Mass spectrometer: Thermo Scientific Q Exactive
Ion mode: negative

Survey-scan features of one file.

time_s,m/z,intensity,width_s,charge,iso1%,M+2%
307,148.052,4.4e4,25,-,-,-
307,137.072,3.5e4,17,-,-,-
307,245.139,3.4e4,12,-,-,-
307,249.069,3.2e4,40,-,-,-
308,211.073,2.6e5,38,-,-,-
308,103.022,3.4e4,41,-,-,-
308,136.862,1.7e5,69,-,-,-
308,108.029,9.7e4,14,-,-,-
308,285.001,6.2e4,21,-,-,-
308,214.833,4.9e4,24,-,-,-
308,212.068,4.5e4,35,-,-,-
308,73.020,3.9e4,36,-,-,-
308,461.148,3.2e4,31,-,-,-
309,154.062,2.8e5,40,-,-,-
309,247.068,2.8e5,42,-,-,-
309,289.050,2.2e5,39,-,-,-
309,242.176,2.0e5,8,1,16,-
309,327.100,1.5e5,38,-,-,-
309,187.080,1.3e5,36,-,-,-
309,377.146,9.9e4,9,-,-,-
309,179.056,6.1e4,41,-,-,-
309,187.072,5.0e4,11,-,-,-
309,351.166,3.5e4,22,-,-,-
309,349.082,3.2e4,30,-,-,-
310,378.142,3.0e5,11,-,-,-
310,103.004,2.8e5,28,-,-,-
310,337.044,7.9e4,17,-,-,-
310,159.939,7.3e4,49,-,-,-
310,288.053,6.4e4,37,-,-,-
310,373.125,5.1e4,12,-,-,-
310,564.232,4.3e4,12,-,-,-
310,257.103,3.5e4,25,-,-,-
310,193.062,3.4e4,24,-,-,-
310,216.096,3.4e4,12,-,-,-
310,203.056,3.4e4,78,-,-,-
310,379.382,3.2e4,8,-,-,-
310,89.043,2.3e5,37,-,-,-
310,565.229,2.2e5,12,-,-,-
310,138.860,1.6e5,25,-,-,-
310,381.150,1.1e5,10,-,-,-
310,377.130,8.6e4,34,-,-,-
310,416.142,4.2e4,25,-,-,-
310,104.035,3.5e4,36,-,-,-
310,365.181,3.3e4,19,-,-,-
311,140.963,3.5e5,12,-,-,-
311,114.936,3.2e5,8,-,-,-
311,143.023,1.5e5,40,-,-,-
311,121.031,1.3e5,26,-,-,-
311,195.077,9.4e4,6,-,-,-
311,161.045,6.1e4,33,-,-,-
311,166.062,6.1e4,38,-,-,-
311,378.909,3.2e4,6,-,-,-
311,74.003,3.2e4,38,-,-,-
311,170.046,3.1e4,18,-,-,-
311,131.035,1.2e5,19,-,-,-
311,244.094,1.2e5,37,-,-,-
311,267.079,8.4e4,33,-,-,-
311,212.835,6.7e4,24,-,-,-
311,210.076,6.2e4,37,-,-,-
311,158.082,6.1e4,27,-,-,-
311,349.187,4.7e4,17,-,-,-
311,197.808,4.6e4,11,-,-,-
311,76.039,4.4e4,34,-,-,-
311,215.033,4.4e4,7,-,-,-
311,100.023,3.8e4,18,-,-,-
311,392.141,3.5e4,16,-,-,-
311,376.134,3.5e4,33,-,-,-
311,185.045,3.2e4,49,-,-,-
312,220.049,2.7e5,9,-,-,-
312,171.103,2.5e5,184,-,-,-
312,118.970,1.5e5,10,-,-,-
312,119.026,1.1e5,7,-,-,-
312,100.031,1.1e5,38,-,-,-
312,131.045,9.8e4,37,-,-,-
312,222.046,9.2e4,9,-,-,-
312,221.800,9.0e4,23,-,-,-
312,87.027,5.4e4,29,-,-,-
312,219.037,5.2e4,9,-,-,-
312,195.811,4.5e4,17,-,-,-
312,160.842,3.2e4,6,-,-,-
313,90.019,3.5e5,41,-,-,-
313,223.798,7.9e4,24,-,-,-
313,91.031,7.8e4,8,-,-,-
313,247.101,5.2e4,17,-,-,-
313,370.156,3.8e4,29,-,-,-
313,218.103,3.5e4,17,-,-,-
313,219.124,3.4e4,21,-,-,-
313,114.936,3.3e5,10,-,-,-
313,96.970,1.2e5,25,-,-,-
313,75.000,9.9e4,37,-,-,-
313,247.947,6.3e4,16,-,-,-
313,220.948,5.1e4,6,-,-,-
313,162.839,4.0e4,5,-,-,-
313,216.099,3.9e4,12,-,-,-
313,182.066,3.5e4,37,-,-,-
313,199.805,3.2e4,4,-,-,-
313,112.015,3.2e4,28,-,-,-
314,245.103,1.1e5,19,-,-,-
314,192.958,5.4e4,11,-,-,-
314,225.796,4.5e4,24,-,-,-
314,132.819,4.2e4,22,-,-,-
314,132.013,3.2e4,22,-,-,-
314,277.129,1.8e5,23,-,-,-
314,77.015,5.5e4,28,-,-,-
314,183.069,4.3e4,14,-,-,-
314,225.027,4.2e4,37,-,-,-
314,409.103,4.0e4,34,-,-,-
314,134.815,3.9e4,13,-,-,-
314,144.992,3.6e4,30,-,-,-
314,92.006,3.5e4,9,-,-,-
314,92.063,3.3e4,11,-,-,-
315,147.030,1.8e5,25,-,-,-
315,183.060,8.5e4,40,-,-,-
316,116.035,1.4e5,27,-,-,-
316,182.921,1.3e5,12,-,-,-
316,189.060,5.3e4,16,-,-,-
316,248.198,5.3e4,8,-,-,-
316,267.999,5.0e4,15,-,-,-
316,177.040,3.1e4,22,-,-,-
317,119.026,1.4e5,5,-,-,-
317,185.157,8.1e4,9,-,-,-
317,83.049,6.7e4,19,-,-,-
317,84.022,4.5e4,31,-,-,-
317,387.026,4.2e4,32,-,-,-
317,299.006,1.3e5,25,-,-,-
317,185.118,8.9e4,184,-,-,-
317,202.029,7.5e4,29,-,-,-
318,116.935,1.5e5,32,-,-,-
318,124.905,1.2e5,24,-,-,-
318,123.858,6.8e4,14,-,-,-
318,125.855,5.1e4,12,-,-,-
318,83.050,4.3e4,12,-,-,-
318,76.012,3.9e4,31,-,-,-
318,224.023,3.8e4,39,-,-,-
318,120.987,3.7e4,45,-,-,-
318,304.134,3.2e4,7,-,-,-
318,145.014,3.8e4,25,-,-,-
318,74.033,3.2e4,22,-,-,-
319,141.070,3.2e5,4,-,-,-
319,119.026,1.6e5,2,-,-,-
319,175.061,1.0e5,55,-,-,-
319,173.118,3.5e4,53,-,-,-
320,234.976,2.2e5,46,-,-,-
320,236.971,8.4e4,30,-,-,-
320,135.021,6.3e4,8,-,-,-
320,83.050,3.5e4,10,-,-,-
320,314.946,1.2e5,28,-,-,-
321,157.871,1.1e5,63,-,-,-
321,381.009,3.7e4,23,-,-,-
321,185.081,2.1e5,23,-,-,-
321,305.023,1.2e5,31,-,-,-
322,224.803,1.2e5,29,-,-,-
323,179.038,1.3e5,2,-,-,-
323,263.012,5.6e4,18,-,-,-
323,137.905,3.9e4,22,-,-,-
324,135.021,7.8e4,5,-,-,-
324,123.946,6.0e4,5,-,-,-
324,125.945,4.8e4,17,-,-,-
324,345.015,4.6e4,25,-,-,-
324,134.916,4.3e4,21,-,-,-
324,132.917,4.1e4,29,-,-,-
324,244.113,3.8e4,41,-,-,-
324,117.060,3.3e4,12,-,-,-
324,172.098,3.2e4,23,-,-,-
324,114.936,3.1e5,5,-,-,-
324,72.993,6.9e4,26,-,-,-
324,226.801,4.7e4,28,-,-,-
324,164.984,3.2e4,20,-,-,-
325,127.001,1.8e5,95,-,-,-
326,143.991,1.9e5,14,-,-,-
326,92.975,1.7e5,114,-,-,-
326,246.981,1.5e5,17,-,-,-
326,157.872,2.0e5,62,-,-,-
326,182.921,1.7e5,14,-,-,-
326,172.958,1.5e5,150,-,-,-
326,202.026,1.3e5,30,1,16,-
326,328.984,6.7e4,14,-,-,-
327,204.970,8.4e4,16,-,-,-
327,286.974,6.8e4,14,-,-,-
327,123.858,6.0e4,6,-,-,-
327,163.908,4.0e4,23,-,-,-
327,134.815,3.7e4,7,-,-,-
327,245.845,3.3e4,14,-,-,-
327,159.869,7.7e4,64,-,-,-
327,270.942,3.6e4,16,-,-,-
327,120.987,3.3e4,12,-,-,-
328,283.028,5.9e4,26,-,-,-
329,174.992,2.0e5,25,-,-,-
329,181.009,8.5e4,11,-,-,-
329,119.947,3.7e4,26,-,-,-
329,256.995,3.6e4,13,-,-,-
329,99.926,2.2e5,13,-,-,-
329,94.972,6.6e4,82,-,-,-
329,220.996,5.7e4,28,-,-,-
329,198.954,4.7e4,11,-,-,-
329,101.981,3.7e4,9,-,-,-
329,123.858,3.2e4,3,-,-,-
330,143.915,1.8e5,12,-,-,-
330,203.023,1.5e5,28,-,-,-
330,148.906,1.4e5,9,-,-,-
